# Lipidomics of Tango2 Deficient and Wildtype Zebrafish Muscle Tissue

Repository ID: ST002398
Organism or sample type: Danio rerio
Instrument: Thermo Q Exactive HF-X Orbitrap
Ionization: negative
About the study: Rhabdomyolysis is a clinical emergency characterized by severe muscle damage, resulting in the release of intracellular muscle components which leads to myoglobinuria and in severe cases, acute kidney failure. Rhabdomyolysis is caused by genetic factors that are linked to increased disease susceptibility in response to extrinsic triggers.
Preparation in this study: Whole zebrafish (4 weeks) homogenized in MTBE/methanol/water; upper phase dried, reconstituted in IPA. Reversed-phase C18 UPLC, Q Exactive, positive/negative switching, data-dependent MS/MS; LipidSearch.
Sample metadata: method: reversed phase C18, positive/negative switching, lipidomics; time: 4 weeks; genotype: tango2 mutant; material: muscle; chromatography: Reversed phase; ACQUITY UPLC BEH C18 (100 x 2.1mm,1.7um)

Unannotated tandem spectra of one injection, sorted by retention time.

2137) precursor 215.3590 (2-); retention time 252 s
(125.8725,100)
(157.8627,28)
(194.9875,22)
(182.8592,18)
(166.9919,13)
(126.8808,7)
(195.0071,7)
(128.9951,6)
(60.9277,6)
(197.1179,6)
(153.1280,6)
(116.9952,5)
(159.0426,4)
(122.8935,4)

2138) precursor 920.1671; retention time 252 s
(301.7085,100)
(920.1558,82)
(702.7910,48)
(444.1593,45)
(311.9114,43)
(383.7469,40)
(311.9575,39)
(81.8695,39)
(77.9467,36)

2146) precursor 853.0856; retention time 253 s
(853.0885,100)
(213.0146,7)
(224.2079,4)
(259.7324,3)
(81.0021,3)

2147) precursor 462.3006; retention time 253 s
(462.3003,100)
(78.9581,85)
(196.0379,71)
(140.0111,54)
(265.2541,37)
(160.8419,22)
(401.2477,8)
(165.9235,5)
(152.9951,3)
(164.8361,3)
(99.9249,3)
(158.8470,3)
(146.9141,2)
(116.0319,2)

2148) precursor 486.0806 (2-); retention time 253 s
(158.8463,100)
(486.0808,19)
(288.2918,9)
(216.6812,5)
(216.7078,4)
(451.1103,3)
(289.2954,3)
(123.8767,2)
(301.7017,2)

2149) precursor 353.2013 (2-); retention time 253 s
(353.2014,100)
(96.9591,36)
(215.6589,23)
(60.7818,5)
(292.9834,4)
(146.9380,3)
(332.9934,3)
(312.9899,3)
(122.9752,2)
(264.9886,2)
(249.7670,2)
(169.9162,2)
(161.6561,2)
(152.1504,2)

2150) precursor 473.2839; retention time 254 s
(473.2829,100)
(162.8930,25)
(144.8710,5)
(146.8677,4)
(412.9881,3)
(205.1596,3)
(146.8967,2)
(145.8911,2)
(139.0639,1)

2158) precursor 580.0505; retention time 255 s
(580.0502,100)
(367.0347,10)
(560.0464,2)
(559.0402,2)
(60.9286,1)
(295.2642,1)
(491.0452,1)
(347.0270,1)
(540.0387,1)
(507.8463,1)
(69.0916,1)
(537.4934,1)
(401.3957,1)
(271.0284,1)

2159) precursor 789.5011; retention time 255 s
(275.2039,100)
(789.4988,81)
(219.0789,52)
(219.1046,24)
(513.2887,21)
(62.8872,21)
(335.2706,19)
(401.0745,17)
(110.8632,17)
(492.4646,16)
(510.9692,16)
(227.0260,16)
(69.9142,15)

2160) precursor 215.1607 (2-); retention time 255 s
(125.8724,100)
(157.8629,34)
(182.8590,34)
(194.9872,33)
(166.9919,22)
(195.0071,10)
(219.1038,9)
(153.1278,8)
(219.0789,8)
(215.1638,7)
(128.9947,7)
(122.8932,6)
(116.9951,6)
(60.5752,6)

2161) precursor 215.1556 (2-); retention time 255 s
(125.8724,100)
(182.8591,45)
(194.9872,43)
(157.8624,31)
(166.9924,20)
(128.9949,11)
(153.1276,10)
(126.8801,9)
(159.0419,9)
(195.0072,9)
(116.9949,9)
(60.7499,9)
(122.8931,7)
(197.1183,6)

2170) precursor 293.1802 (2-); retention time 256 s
(293.1797,100)
(96.9592,49)
(215.0297,10)
(272.9969,3)
(252.9901,2)
(60.9291,2)

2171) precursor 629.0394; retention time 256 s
(629.0398,100)
(215.2644,6)
(609.0318,2)
(521.0167,1)
(318.1824,1)
(515.9193,1)
(624.8013,1)
(235.2926,1)
(65.0569,1)
(173.9803,1)
(260.8694,1)

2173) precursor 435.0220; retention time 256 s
(435.0234,100)
(152.9952,3)
(347.0130,2)
(327.0071,2)
(415.0144,2)
(367.0199,1)
(374.9936,1)
(395.0016,1)
(307.0036,1)
(78.9581,1)
(130.8746,1)
(328.9823,1)
(354.9796,1)

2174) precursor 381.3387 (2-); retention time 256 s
(381.3386,100)
(96.9591,10)
(216.3974,7)
(216.3707,5)
(340.9889,4)
(60.7022,4)
(208.0752,3)
(240.0666,3)
(360.9937,2)
(154.0520,2)
(300.9897,2)
(320.9943,1)
(50.1968,1)
(76.9348,1)

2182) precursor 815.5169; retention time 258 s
(815.5139,100)
(301.2186,80)
(513.2909,27)
(257.2280,22)
(96.9591,15)
(396.0754,9)
(605.5181,9)
(528.3284,9)
(477.3159,9)
(75.9165,8)
(79.8751,8)

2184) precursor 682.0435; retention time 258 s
(453.0336,100)
(682.0443,52)
(213.0143,46)
(143.0108,24)
(60.9258,9)
(650.0495,8)
(229.0099,7)
(239.0110,4)
(425.0189,4)
(406.4488,4)
(189.9385,4)
(87.1055,3)

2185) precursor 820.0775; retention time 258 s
(820.0714,100)
(218.9839,48)
(595.9966,14)
(432.8672,11)
(288.1101,10)
(320.1326,10)
(123.9541,10)

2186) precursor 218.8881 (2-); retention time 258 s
(160.8417,100)
(199.0001,15)
(174.9897,13)
(198.9818,11)
(178.9923,10)
(175.0371,7)
(201.8349,7)
(190.9918,6)
(170.9874,5)
(132.9900,4)
(202.8863,4)
(158.8923,4)
(129.8665,3)
(125.8724,3)

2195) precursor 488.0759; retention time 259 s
(160.8416,100)
(488.0757,21)
(125.8724,3)
(453.1067,2)

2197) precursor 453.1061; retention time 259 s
(453.1066,100)
(126.8803,100)
(125.8725,47)
(157.8622,9)
(139.8879,5)
(183.8779,5)
(301.7050,5)
(213.0139,4)
(433.0177,3)
(372.9966,3)
(392.9800,3)
(207.0436,2)
(113.9911,2)
(358.3171,2)

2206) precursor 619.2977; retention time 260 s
(619.2969,100)
(351.1740,58)
(78.9581,52)
(215.0268,21)
(267.1164,17)
(215.0629,11)
(205.1599,10)
(285.1287,5)
(214.9962,4)
(145.0051,4)
(60.9232,4)
(60.9306,4)
(60.9274,3)
(214.9699,3)

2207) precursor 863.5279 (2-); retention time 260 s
(218.9745,100)
(435.0192,72)
(218.9474,46)
(814.6226,42)
(405.0147,33)
(137.9318,32)
(205.2984,31)
(284.0508,26)

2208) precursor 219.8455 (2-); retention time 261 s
(219.8455,100)
(160.8416,46)
(215.2016,4)
(201.8353,3)
(202.8868,2)
(125.8723,1)
(201.8800,1)
(184.8761,1)
(129.8666,1)

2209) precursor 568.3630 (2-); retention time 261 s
(283.2647,100)
(152.9956,22)
(218.9129,22)
(508.3473,10)
(60.5789,7)
(362.4732,5)
(111.1054,5)
(198.9701,5)
(206.0556,5)
(59.6068,4)
(89.9833,4)
(62.0145,4)
(76.0725,4)
(62.0836,4)

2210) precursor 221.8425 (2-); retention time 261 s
(221.8425,100)
(162.8386,68)
(203.8320,3)
(218.9009,2)
(176.8367,2)

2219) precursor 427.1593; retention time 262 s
(99.9249,100)
(115.9200,65)
(100.9327,50)
(116.9277,37)
(80.9642,14)
(162.8383,12)
(427.1552,10)
(160.8412,10)
(79.9565,7)
(406.9602,6)
(72.9181,6)
(366.9922,5)
(387.0097,5)
(116.9917,4)

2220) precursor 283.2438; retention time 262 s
(283.2422,100)
(216.9890,18)
(262.9953,12)
(60.9264,10)
(254.9868,9)
(242.9879,9)
(223.0003,8)
(214.9925,7)
(125.8723,6)
(194.9868,6)
(239.2026,6)
(117.0709,4)
(191.1774,4)
(265.1883,4)

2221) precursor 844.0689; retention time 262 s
(60.9272,100)
(702.2947,73)
(844.0730,58)
(236.1148,38)
(179.8164,37)
(425.1258,37)
(144.8470,35)
(228.8700,31)
(229.2195,30)
(119.9898,30)

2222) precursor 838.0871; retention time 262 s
(838.0825,100)
(60.9248,49)
(702.3502,41)
(60.9216,25)
(676.2314,25)
(118.0643,23)
(156.1672,23)
(189.1451,20)
(72.0201,19)
